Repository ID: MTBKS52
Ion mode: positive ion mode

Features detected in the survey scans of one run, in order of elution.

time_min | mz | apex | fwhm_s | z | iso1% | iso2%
17.42 | 313.242 | 4.0e1 | 17 | - | - | -
17.42 | 385.304 | 3.4e1 | 10 | - | - | -
17.42 | 511.495 | 2.4e1 | 6 | - | - | -
17.43 | 595.600 | 8.0e1 | 10 | - | - | -
17.43 | 577.546 | 6.1e1 | 7 | - | - | -
17.43 | 602.573 | 6.1e1 | 5 | - | - | -
17.43 | 517.425 | 3.3e1 | 6 | - | - | -
17.43 | 507.463 | 2.3e1 | 7 | - | - | -
17.44 | 616.581 | 7.6e1 | 26 | - | - | -
17.44 | 605.584 | 6.9e1 | 11 | - | - | -
17.44 | 645.610 | 5.7e1 | 12 | - | - | -
17.44 | 654.619 | 5.7e1 | 3 | - | - | -
17.44 | 526.535 | 5.1e1 | 3 | - | - | -
17.44 | 698.650 | 4.3e1 | 11 | - | - | -
17.44 | 703.636 | 4.2e1 | 4 | - | - | -
17.44 | 714.686 | 4.1e1 | 8 | - | - | -
17.44 | 533.487 | 3.5e1 | 4 | - | - | -
17.44 | 445.322 | 3.5e1 | 11 | - | - | -
17.44 | 425.378 | 1.9e1 | 4 | - | - | -
17.45 | 565.554 | 6.3e1 | 8 | - | - | -
17.45 | 708.517 | 5.1e1 | 4 | 1 | 53 | -
17.45 | 670.628 | 5.0e1 | 10 | - | - | -
17.45 | 561.519 | 4.8e1 | 15 | - | - | -
17.45 | 573.524 | 4.7e1 | 7 | - | - | -
17.45 | 559.498 | 4.1e1 | 14 | - | - | -
17.45 | 542.580 | 2.9e1 | 6 | - | - | -
17.45 | 507.474 | 2.3e1 | 5 | - | - | -
17.45 | 624.641 | 7.7e1 | 8 | - | - | -
17.45 | 635.632 | 6.8e1 | 4 | - | - | -
17.45 | 704.702 | 5.3e1 | 5 | - | - | -
17.45 | 537.521 | 4.3e1 | 4 | - | - | -
17.45 | 627.562 | 3.8e1 | 4 | - | - | -
17.45 | 726.680 | 2.6e1 | 2 | - | - | -
17.45 | 771.496 | 2.4e1 | 3 | - | - | -
17.45 | 265.975 | 1.9e1 | 4 | - | - | -
17.45 | 766.543 | 1.9e1 | 4 | - | - | -
17.46 | 538.543 | 7.0e1 | 10 | - | - | -
17.46 | 733.693 | 3.6e1 | 4 | - | - | -
17.46 | 429.321 | 3.2e1 | 5 | - | - | -
17.46 | 653.575 | 3.0e1 | 6 | - | - | -
17.46 | 530.478 | 2.5e1 | 6 | - | - | -
17.46 | 707.537 | 2.2e1 | 4 | - | - | -
17.47 | 581.587 | 6.5e1 | 4 | - | - | -
17.47 | 688.669 | 6.2e1 | 3 | - | - | -
17.47 | 217.112 | 3.7e1 | 4 | - | - | -
17.47 | 511.505 | 2.8e1 | 5 | - | - | -
17.47 | 493.462 | 2.1e1 | 6 | - | - | -
17.47 | 465.411 | 2.0e1 | 5 | - | - | -
17.48 | 617.576 | 6.5e1 | 18 | - | - | -
17.48 | 642.592 | 5.9e1 | 4 | - | - | -
17.48 | 614.562 | 5.9e1 | 5 | - | - | -
17.48 | 643.587 | 4.4e1 | 6 | - | - | -
17.48 | 480.460 | 2.3e1 | 5 | - | - | -
17.49 | 650.662 | 8.9e1 | 16 | - | - | -
17.49 | 562.537 | 8.3e1 | 31 | - | - | -
17.49 | 630.593 | 7.0e1 | 9 | - | - | -
17.49 | 574.533 | 5.9e1 | 9 | - | - | -
17.49 | 587.529 | 4.7e1 | 14 | - | - | -
17.49 | 512.514 | 4.0e1 | 4 | - | - | -
17.49 | 558.503 | 3.6e1 | 10 | - | - | -
17.49 | 711.684 | 3.1e1 | 4 | - | - | -
17.50 | 579.568 | 7.8e1 | 30 | - | - | -
17.50 | 750.538 | 6.9e1 | 5 | - | - | -
17.50 | 686.662 | 6.2e1 | 7 | - | - | -
17.50 | 575.524 | 5.6e1 | 5 | - | - | -
17.50 | 510.505 | 4.6e1 | 11 | - | - | -
17.50 | 543.470 | 2.9e1 | 6 | - | - | -
17.50 | 497.479 | 2.0e1 | 3 | - | - | -
17.50 | 568.578 | 8.5e1 | 3 | - | - | -
17.50 | 602.568 | 7.9e1 | 12 | - | - | -
17.50 | 603.562 | 6.1e1 | 10 | - | - | -
17.50 | 524.522 | 5.7e1 | 5 | - | - | -
17.50 | 549.515 | 4.6e1 | 8 | - | - | -
17.50 | 599.542 | 4.5e1 | 5 | - | - | -
17.50 | 613.536 | 3.7e1 | 4 | - | - | -
17.50 | 495.471 | 2.2e1 | 4 | - | - | -
17.51 | 582.593 | 8.9e1 | 7 | - | - | -
17.51 | 630.600 | 7.6e1 | 6 | - | - | -
17.51 | 593.578 | 7.4e1 | 8 | - | - | -
17.51 | 591.569 | 6.7e1 | 17 | - | - | -
17.51 | 656.604 | 5.9e1 | 3 | - | - | -
17.51 | 520.487 | 4.7e1 | 29 | - | - | -
17.51 | 696.678 | 4.6e1 | 6 | - | - | -
17.51 | 523.501 | 3.2e1 | 8 | - | - | -
17.51 | 304.985 | 1.9e1 | 4 | - | - | -
17.52 | 607.600 | 8.9e1 | 24 | - | - | -
17.52 | 182.194 | 6.3e1 | 8 | - | - | -
17.52 | 669.623 | 4.2e1 | 6 | - | - | -
17.52 | 525.518 | 3.6e1 | 11 | - | - | -
17.52 | 494.481 | 2.4e1 | 3 | - | - | -
17.53 | 579.562 | 7.4e1 | 8 | - | - | -
17.53 | 635.622 | 7.0e1 | 5 | - | - | -
17.53 | 647.637 | 6.0e1 | 5 | - | - | -
17.53 | 536.526 | 5.9e1 | 4 | - | - | -
17.53 | 704.694 | 5.4e1 | 4 | - | - | -
17.53 | 708.690 | 4.6e1 | 5 | - | - | -
17.53 | 625.643 | 4.3e1 | 4 | - | - | -
17.53 | 677.694 | 4.0e1 | 7 | - | - | -
17.53 | 489.421 | 1.7e1 | 5 | - | - | -
17.54 | 595.592 | 8.3e1 | 4 | - | - | -
17.54 | 526.543 | 5.3e1 | 5 | 1 | 41 | -
17.54 | 615.564 | 5.0e1 | 10 | - | - | -
17.54 | 557.471 | 4.3e1 | 11 | - | - | -
17.54 | 217.109 | 3.3e1 | 5 | - | - | -
17.54 | 519.463 | 3.3e1 | 3 | - | - | -
17.54 | 102.091 | 2.7e1 | 11 | - | - | -
17.54 | 530.464 | 2.2e1 | 3 | - | - | -
17.56 | 552.553 | 8.3e1 | 19 | - | - | -
17.56 | 624.652 | 7.3e1 | 4 | - | - | -
17.56 | 674.660 | 6.9e1 | 6 | - | - | -
17.56 | 631.597 | 5.7e1 | 3 | - | - | -
17.56 | 508.488 | 4.5e1 | 8 | - | - | -
17.56 | 401.295 | 3.8e1 | 13 | - | - | -
17.56 | 593.588 | 6.7e1 | 11 | - | - | -
17.56 | 686.652 | 5.5e1 | 3 | - | - | -
17.56 | 611.639 | 4.8e1 | 10 | - | - | -
17.56 | 572.513 | 4.7e1 | 6 | - | - | -
17.56 | 573.505 | 4.6e1 | 8 | - | - | -
17.56 | 599.533 | 4.1e1 | 8 | - | - | -
17.56 | 673.629 | 3.7e1 | 5 | - | - | -
17.56 | 685.633 | 3.1e1 | 3 | - | - | -
17.56 | 507.464 | 2.6e1 | 4 | - | - | -
17.57 | 628.586 | 5.3e1 | 5 | - | - | -
17.57 | 506.461 | 2.5e1 | 4 | - | - | -
17.57 | 519.477 | 2.1e1 | 4 | - | - | -
17.57 | 112.091 | 1.6e1 | 3 | - | - | -
17.58 | 664.669 | 8.5e1 | 11 | - | - | -
17.58 | 102.131 | 6.2e1 | 6 | - | - | -
17.58 | 700.681 | 5.1e1 | 9 | - | - | -
17.59 | 105.958 | 5.4e1 | 8 | - | - | -
17.59 | 720.708 | 4.8e1 | 4 | - | - | -
17.59 | 651.664 | 4.5e1 | 2 | - | - | -
17.59 | 512.519 | 3.9e1 | 10 | - | - | -
17.59 | 558.505 | 3.8e1 | 14 | - | - | -
17.59 | 677.682 | 3.5e1 | 6 | - | - | -
17.59 | 691.533 | 2.9e1 | 4 | - | - | -
17.59 | 116.109 | 1.9e1 | 2 | - | - | -
17.59 | 215.132 | 1.7e1 | 3 | - | - | -
17.59 | 491.449 | 1.6e1 | 7 | - | - | -
17.60 | 545.490 | 4.0e1 | 9 | - | - | -
17.60 | 401.301 | 3.9e1 | 3 | - | - | -
17.60 | 445.327 | 3.7e1 | 3 | - | - | -
17.60 | 731.721 | 2.5e1 | 6 | - | - | -
17.60 | 406.342 | 2.3e1 | 8 | - | - | -
17.61 | 782.202 | 4.7e1 | 3 | - | - | -
17.61 | 575.535 | 4.6e1 | 5 | - | - | -
17.61 | 141.140 | 3.9e1 | 5 | - | - | -
17.61 | 612.643 | 3.2e1 | 5 | - | - | -
17.61 | 468.453 | 2.0e1 | 3 | - | - | -
17.61 | 635.632 | 6.3e1 | 3 | - | - | -
17.61 | 551.540 | 5.0e1 | 4 | - | - | -
17.61 | 645.620 | 4.6e1 | 3 | - | - | -
17.61 | 413.277 | 4.3e1 | 6 | - | - | -
17.61 | 523.513 | 3.4e1 | 4 | - | - | -
17.61 | 740.696 | 2.8e1 | 4 | - | - | -
17.61 | 463.399 | 2.0e1 | 5 | - | - | -
17.62 | 226.956 | 8.9e1 | 9 | - | - | -
17.62 | 644.607 | 7.1e1 | 12 | - | - | -
17.62 | 750.532 | 5.9e1 | 6 | - | - | -
17.62 | 158.968 | 5.9e1 | 12 | - | - | -
17.62 | 487.379 | 2.9e1 | 9 | - | - | -
17.62 | 469.931 | 2.7e1 | 7 | - | - | -
17.62 | 566.898 | 2.7e1 | 3 | - | - | -
17.62 | 528.565 | 2.4e1 | 9 | - | - | -
17.62 | 371.283 | 2.2e1 | 5 | - | - | -
17.63 | 662.659 | 8.3e1 | 12 | - | - | -
17.63 | 265.968 | 7.5e1 | 10 | - | - | -
17.63 | 554.560 | 5.4e1 | 5 | - | - | -
17.63 | 647.620 | 5.3e1 | 8 | - | - | -
17.63 | 744.709 | 4.0e1 | 4 | - | - | -
17.63 | 547.494 | 3.6e1 | 5 | - | - | -
17.63 | 326.885 | 1.7e1 | 5 | - | - | -
17.64 | 596.615 | 8.3e1 | 3 | - | - | -
17.64 | 265.972 | 6.4e1 | 6 | - | - | -
17.64 | 651.661 | 5.5e1 | 11 | - | - | -
17.64 | 539.547 | 3.6e1 | 4 | - | - | -
17.64 | 129.992 | 3.6e1 | 10 | - | - | -
17.64 | 500.532 | 2.3e1 | 4 | - | - | -
17.64 | 516.447 | 1.8e1 | 4 | - | - | -
17.65 | 338.351 | 6.4e1 | 4 | - | - | -
17.65 | 675.636 | 4.7e1 | 4 | - | - | -
17.65 | 687.658 | 3.7e1 | 4 | - | - | -
17.65 | 429.323 | 3.5e1 | 3 | - | - | -
17.65 | 742.697 | 2.9e1 | 4 | - | - | -
17.65 | 480.464 | 1.9e1 | 7 | - | - | -
17.66 | 680.679 | 7.1e1 | 4 | - | - | -
17.66 | 524.519 | 6.3e1 | 11 | 1 | 55 | -
17.66 | 702.688 | 5.9e1 | 23 | - | - | -
17.66 | 686.645 | 5.8e1 | 6 | - | - | -
17.66 | 526.541 | 5.3e1 | 4 | - | - | -
17.66 | 581.589 | 5.1e1 | 7 | - | - | -
17.66 | 430.925 | 5.1e1 | 4 | - | - | -
17.66 | 694.506 | 2.6e1 | 5 | - | - | -
17.67 | 551.528 | 5.5e1 | 4 | - | - | -
17.67 | 619.604 | 7.3e1 | 5 | - | - | -
17.67 | 588.546 | 6.7e1 | 9 | - | - | -
17.67 | 661.645 | 6.3e1 | 3 | - | - | -
17.67 | 615.560 | 5.6e1 | 6 | - | - | -
17.67 | 561.513 | 5.2e1 | 4 | - | - | -
17.67 | 751.544 | 4.1e1 | 4 | - | - | -
17.67 | 512.530 | 3.3e1 | 5 | - | - | -
17.67 | 544.488 | 2.5e1 | 5 | - | - | -
17.67 | 492.461 | 2.4e1 | 6 | - | - | -
17.68 | 638.653 | 8.6e1 | 12 | - | - | -
17.68 | 678.687 | 7.2e1 | 17 | - | - | -
17.68 | 643.593 | 5.5e1 | 8 | - | - | -
17.68 | 655.616 | 4.6e1 | 6 | - | - | -
17.68 | 599.540 | 4.4e1 | 5 | - | - | -
17.68 | 506.468 | 3.0e1 | 6 | - | - | -
17.68 | 749.744 | 1.6e1 | 5 | - | - | -
17.69 | 676.671 | 7.7e1 | 8 | 1 | 54 | -
17.69 | 637.648 | 5.4e1 | 6 | - | - | -
17.69 | 560.525 | 4.5e1 | 6 | - | - | -
17.69 | 496.486 | 3.1e1 | 10 | - | - | -
17.69 | 482.468 | 2.9e1 | 7 | - | - | -
17.69 | 477.427 | 2.4e1 | 5 | - | - | -
17.69 | 555.450 | 1.7e1 | 4 | - | - | -
17.69 | 339.351 | 1.6e1 | 4 | - | - | -
17.70 | 660.645 | 8.9e1 | 18 | - | - | -
17.70 | 591.560 | 8.0e1 | 4 | - | - | -
17.70 | 674.667 | 6.7e1 | 2 | - | - | -
17.70 | 656.613 | 5.5e1 | 4 | - | - | -
17.70 | 549.522 | 5.0e1 | 6 | - | - | -
17.70 | 663.675 | 4.9e1 | 5 | - | - | -
17.70 | 722.713 | 4.4e1 | 4 | - | - | -
17.70 | 597.621 | 3.8e1 | 5 | - | - | -
17.70 | 685.647 | 3.3e1 | 10 | - | - | -
17.70 | 555.571 | 3.2e1 | 12 | - | - | -
17.71 | 577.552 | 6.8e1 | 9 | - | - | -
17.71 | 536.524 | 6.5e1 | 9 | - | - | -
17.71 | 633.617 | 6.4e1 | 10 | - | - | -
17.71 | 661.636 | 5.8e1 | 7 | - | - | -
17.71 | 523.503 | 3.9e1 | 10 | - | - | -
17.71 | 726.689 | 2.8e1 | 6 | - | - | -
17.72 | 658.631 | 7.3e1 | 10 | - | - | -
17.72 | 631.596 | 6.9e1 | 7 | - | - | -
17.72 | 672.651 | 6.6e1 | 6 | - | - | -
17.72 | 696.663 | 5.2e1 | 9 | - | - | -
17.72 | 556.577 | 3.4e1 | 5 | - | - | -
17.72 | 504.465 | 2.3e1 | 2 | - | - | -
17.72 | 464.425 | 1.8e1 | 4 | - | - | -
17.72 | 590.568 | 8.9e1 | 7 | - | - | -
17.72 | 593.582 | 7.2e1 | 10 | - | - | -
17.72 | 540.552 | 7.1e1 | 14 | - | - | -
17.72 | 589.552 | 6.5e1 | 17 | - | - | -
17.72 | 602.566 | 6.4e1 | 7 | - | - | -
17.72 | 675.657 | 6.0e1 | 3 | - | - | -
17.72 | 628.578 | 5.8e1 | 6 | - | - | -
17.72 | 553.553 | 5.3e1 | 5 | - | - | -
17.72 | 547.505 | 4.4e1 | 8 | - | - | -
17.72 | 669.623 | 4.3e1 | 6 | - | - | -
17.72 | 521.489 | 4.3e1 | 7 | - | - | -
17.72 | 508.487 | 4.1e1 | 8 | - | - | -
17.72 | 682.640 | 3.9e1 | 6 | - | - | -
17.72 | 532.483 | 3.8e1 | 15 | - | - | -
17.72 | 531.466 | 3.2e1 | 6 | - | - | -
17.72 | 747.748 | 2.2e1 | 6 | - | - | -
17.73 | 624.642 | 8.6e1 | 13 | - | - | -
17.73 | 576.553 | 8.5e1 | 19 | - | - | -
17.73 | 647.629 | 6.9e1 | 9 | - | - | -
17.73 | 538.532 | 6.4e1 | 5 | - | - | -
17.73 | 533.481 | 4.4e1 | 10 | - | - | -
17.73 | 413.284 | 3.5e1 | 4 | - | - | -
17.73 | 401.293 | 3.1e1 | 3 | - | - | -
17.73 | 768.732 | 2.2e1 | 8 | - | - | -
17.74 | 582.597 | 8.3e1 | 10 | - | - | -
17.74 | 600.554 | 5.2e1 | 4 | - | - | -
17.74 | 611.629 | 5.1e1 | 4 | - | - | -
17.74 | 689.659 | 5.0e1 | 5 | - | - | -
17.74 | 614.561 | 4.9e1 | 5 | - | - | -
17.74 | 716.699 | 4.4e1 | 6 | - | - | -
17.74 | 569.593 | 3.1e1 | 2 | - | - | -
17.74 | 715.683 | 2.8e1 | 3 | - | - | -
17.74 | 555.579 | 2.6e1 | 5 | - | - | -
17.74 | 731.685 | 2.5e1 | 5 | - | - | -
17.74 | 304.986 | 2.2e1 | 5 | - | - | -
17.74 | 341.270 | 2.1e1 | 5 | - | - | -
17.74 | 459.348 | 1.7e1 | 3 | - | - | -
17.74 | 473.390 | 1.7e1 | 4 | - | - | -
17.75 | 609.611 | 8.7e1 | 18 | - | - | -
17.75 | 664.676 | 8.2e1 | 3 | - | - | -
17.75 | 686.656 | 7.4e1 | 9 | - | - | -
17.75 | 617.578 | 7.1e1 | 6 | - | - | -
17.75 | 574.538 | 6.7e1 | 12 | - | - | -
17.75 | 649.648 | 6.4e1 | 5 | - | - | -
17.75 | 575.533 | 6.3e1 | 8 | - | - | -
17.75 | 657.604 | 5.5e1 | 6 | - | - | -
17.75 | 545.486 | 4.5e1 | 4 | - | - | -
17.75 | 511.508 | 4.0e1 | 7 | - | - | -
17.75 | 611.513 | 2.7e1 | 3 | - | - | -
17.75 | 485.394 | 2.1e1 | 6 | - | - | -
17.76 | 550.539 | 7.9e1 | 8 | - | - | -
17.76 | 666.685 | 6.7e1 | 5 | - | - | -
17.76 | 645.609 | 6.3e1 | 9 | - | - | -
17.76 | 642.597 | 6.0e1 | 8 | - | - | -
17.76 | 688.676 | 5.7e1 | 6 | - | - | -
17.76 | 561.521 | 5.5e1 | 13 | - | - | -
17.76 | 684.654 | 4.7e1 | 5 | - | - | -
17.76 | 669.603 | 4.2e1 | 5 | - | - | -
17.76 | 496.490 | 3.2e1 | 4 | - | - | -
17.76 | 733.735 | 3.0e1 | 5 | - | - | -
17.77 | 566.572 | 8.6e1 | 12 | - | - | -
17.77 | 621.612 | 7.7e1 | 17 | - | - | -
17.77 | 619.603 | 7.7e1 | 5 | - | - | -
17.77 | 587.522 | 6.5e1 | 8 | - | - | -
17.77 | 522.504 | 5.4e1 | 24 | - | - | -
17.77 | 572.519 | 4.6e1 | 8 | - | - | -
17.77 | 490.444 | 1.9e1 | 3 | - | - | -
17.78 | 674.659 | 7.8e1 | 6 | - | - | -
17.78 | 563.536 | 6.3e1 | 20 | - | - | -
17.78 | 589.539 | 5.8e1 | 3 | - | - | -
17.78 | 571.503 | 3.1e1 | 6 | - | - | -
17.78 | 396.343 | 1.7e1 | 4 | - | - | -
17.79 | 671.626 | 4.1e1 | 5 | - | - | -
17.79 | 506.475 | 3.2e1 | 6 | - | - | -
17.82 | 462.835 | 6.0e1 | 3 | - | - | -
17.82 | 272.890 | 5.2e1 | 5 | - | - | -
17.83 | 284.916 | 7.5e1 | 3 | - | - | -
17.83 | 244.888 | 4.2e1 | 3 | - | - | -
17.83 | 420.794 | 3.9e1 | 5 | - | - | -
17.83 | 275.884 | 6.5e1 | 4 | - | - | -
17.83 | 158.004 | 2.6e1 | 5 | - | - | -
17.84 | 239.895 | 7.3e1 | 7 | - | - | -
17.84 | 124.962 | 2.5e1 | 6 | - | - | -
17.85 | 217.871 | 2.8e1 | 6 | - | - | -
17.85 | 214.894 | 2.2e1 | 5 | - | - | -
17.86 | 429.754 | 2.2e1 | 5 | - | - | -
17.87 | 254.918 | 6.4e1 | 5 | - | - | -
17.87 | 403.810 | 1.6e1 | 5 | - | - | -
17.88 | 276.872 | 2.3e1 | 4 | - | - | -
17.88 | 163.992 | 2.0e1 | 6 | - | - | -
17.88 | 398.763 | 1.6e1 | 4 | - | - | -
17.89 | 313.820 | 6.6e1 | 5 | - | - | -
17.89 | 133.929 | 5.5e1 | 2 | - | - | -
17.89 | 139.991 | 4.1e1 | 3 | - | - | -
17.89 | 354.844 | 4.1e1 | 3 | - | - | -
17.89 | 212.885 | 3.2e1 | 3 | - | - | -
17.89 | 272.895 | 3.7e1 | 3 | - | - | -
17.89 | 396.753 | 3.1e1 | 4 | - | - | -
17.91 | 293.868 | 3.1e1 | 5 | - | - | -
17.92 | 109.023 | 2.9e1 | 9 | - | - | -
17.92 | 434.720 | 2.2e1 | 4 | - | - | -
17.93 | 149.954 | 4.1e1 | 7 | - | - | -
17.93 | 163.995 | 2.8e1 | 5 | - | - | -
17.93 | 185.984 | 2.3e1 | 5 | - | - | -
17.93 | 127.971 | 2.3e1 | 5 | - | - | -
17.94 | 201.007 | 4.8e1 | 12 | - | - | -
17.94 | 421.799 | 2.5e1 | 4 | - | - | -
17.94 | 512.831 | 3.2e1 | 9 | - | - | -
17.95 | 171.998 | 6.4e1 | 6 | - | - | -
17.95 | 169.981 | 5.7e1 | 12 | - | - | -
17.95 | 184.985 | 4.1e1 | 4 | - | - | -
17.95 | 110.521 | 4.0e1 | 14 | - | - | -
17.95 | 494.813 | 3.4e1 | 6 | - | - | -
17.95 | 137.987 | 3.0e1 | 6 | - | - | -
17.96 | 156.970 | 5.4e1 | 8 | - | - | -
17.96 | 110.523 | 3.7e1 | 5 | - | - | -
17.96 | 117.936 | 3.0e1 | 16 | - | - | -
17.96 | 146.980 | 2.0e1 | 8 | - | - | -
17.97 | 100.512 | 2.5e1 | 7 | - | - | -
17.98 | 145.938 | 5.9e1 | 4 | - | - | -
17.98 | 262.864 | 3.8e1 | 4 | - | - | -
17.98 | 126.962 | 3.1e1 | 4 | - | - | -
17.98 | 176.976 | 1.6e1 | 4 | - | - | -
17.98 | 140.994 | 1.6e1 | 4 | - | - | -
17.99 | 147.970 | 7.1e1 | 13 | - | - | -
17.99 | 112.961 | 6.9e1 | 19 | - | - | -
17.99 | 260.882 | 4.2e1 | 10 | - | - | -
17.99 | 136.463 | 2.0e1 | 11 | - | - | -
18.00 | 453.797 | 7.7e1 | 4 | - | - | -
18.00 | 127.968 | 1.6e1 | 3 | - | - | -
18.00 | 525.725 | 1.8e1 | 3 | - | - | -
18.01 | 159.971 | 8.4e1 | 16 | - | - | -
18.01 | 139.967 | 7.7e1 | 28 | - | - | -
18.01 | 299.919 | 2.6e1 | 5 | - | - | -
18.01 | 131.975 | 2.1e1 | 7 | - | - | -
18.01 | 213.889 | 1.8e1 | 6 | - | - | -
18.02 | 201.011 | 3.7e1 | 5 | - | - | -
18.03 | 127.457 | 1.6e1 | 10 | - | - | -
18.04 | 183.990 | 2.8e1 | 5 | - | - | -
18.04 | 144.990 | 1.8e1 | 5 | - | - | -
18.05 | 263.869 | 3.8e1 | 9 | - | - | -
18.05 | 156.974 | 3.8e1 | 5 | - | - | -
18.05 | 117.941 | 3.6e1 | 5 | - | - | -
18.05 | 262.861 | 3.4e1 | 5 | - | - | -
18.05 | 256.895 | 3.1e1 | 6 | - | - | -
18.06 | 114.970 | 7.6e1 | 23 | - | - | -
18.06 | 185.988 | 2.3e1 | 13 | - | - | -
18.07 | 259.894 | 6.1e1 | 12 | - | - | -
18.09 | 241.889 | 4.7e1 | 4 | - | - | -
18.09 | 480.723 | 3.6e1 | 6 | - | - | -
18.09 | 149.953 | 2.7e1 | 9 | - | - | -
18.09 | 156.968 | 2.3e1 | 4 | - | - | -
18.11 | 509.727 | 3.1e1 | 9 | - | - | -
18.11 | 142.966 | 8.2e1 | 22 | - | - | -
18.12 | 149.957 | 2.2e1 | 5 | - | - | -
18.13 | 363.798 | 7.9e1 | 11 | 1 | 13 | -
18.13 | 263.874 | 4.9e1 | 6 | - | - | -
18.14 | 318.803 | 3.9e1 | 13 | - | - | -
18.14 | 509.723 | 2.4e1 | 10 | - | - | -
